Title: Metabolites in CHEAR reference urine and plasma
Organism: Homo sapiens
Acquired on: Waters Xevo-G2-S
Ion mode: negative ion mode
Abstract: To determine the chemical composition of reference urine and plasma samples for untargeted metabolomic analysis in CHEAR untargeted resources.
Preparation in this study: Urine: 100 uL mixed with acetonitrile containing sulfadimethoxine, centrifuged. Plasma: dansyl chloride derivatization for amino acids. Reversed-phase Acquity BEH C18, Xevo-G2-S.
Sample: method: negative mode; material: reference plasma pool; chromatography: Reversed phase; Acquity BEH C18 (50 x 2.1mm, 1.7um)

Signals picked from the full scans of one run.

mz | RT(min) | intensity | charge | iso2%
424.952 | 4.45 | 2.1e3 | - | -
302.013 | 4.47 | 1.3e4 | - | -
808.935 | 4.47 | 1.0e4 | - | -
1033.028 | 4.47 | 1.0e4 | - | -
723.969 | 4.47 | 8.2e3 | - | -
1070.979 | 4.47 | 4.0e3 | - | -
1159.459 | 4.47 | 2.8e3 | - | -
819.947 | 4.47 | 2.7e3 | - | -
1067.991 | 4.47 | 2.6e3 | 1 | -
687.927 | 4.47 | 2.4e3 | - | -
568.992 | 4.47 | 2.3e3 | - | -
741.978 | 4.47 | 2.2e3 | - | -
790.986 | 4.47 | 1.9e3 | - | -
422.964 | 4.49 | 1.2e4 | - | -
1087.918 | 4.49 | 8.9e3 | 1 | -
343.846 | 4.49 | 6.8e3 | - | -
727.977 | 4.49 | 4.5e3 | - | -
1151.995 | 4.49 | 4.1e3 | - | -
561.930 | 4.49 | 3.8e3 | - | -
228.985 | 4.49 | 3.6e3 | - | -
778.901 | 4.49 | 3.1e3 | - | -
1179.005 | 4.49 | 2.8e3 | - | -
1034.906 | 4.49 | 2.8e3 | 1 | -
662.041 | 4.49 | 2.7e3 | - | -
343.811 | 4.49 | 2.6e3 | - | -
240.992 | 4.49 | 2.5e3 | - | -
1156.949 | 4.49 | 2.2e3 | - | -
213.979 | 4.49 | 2.1e3 | - | -
1181.454 | 4.49 | 2.1e3 | - | -
661.058 | 4.50 | 9.5e3 | - | -
1185.869 | 4.50 | 7.7e3 | - | -
1071.972 | 4.50 | 6.6e3 | - | -
711.962 | 4.50 | 4.4e3 | - | -
426.964 | 4.50 | 4.0e3 | - | -
727.957 | 4.50 | 3.4e3 | - | -
1158.928 | 4.50 | 3.2e3 | - | -
156.984 | 4.50 | 2.6e3 | - | -
874.996 | 4.50 | 2.6e3 | - | -
1056.993 | 4.52 | 8.1e3 | - | -
1033.873 | 4.52 | 3.9e3 | - | -
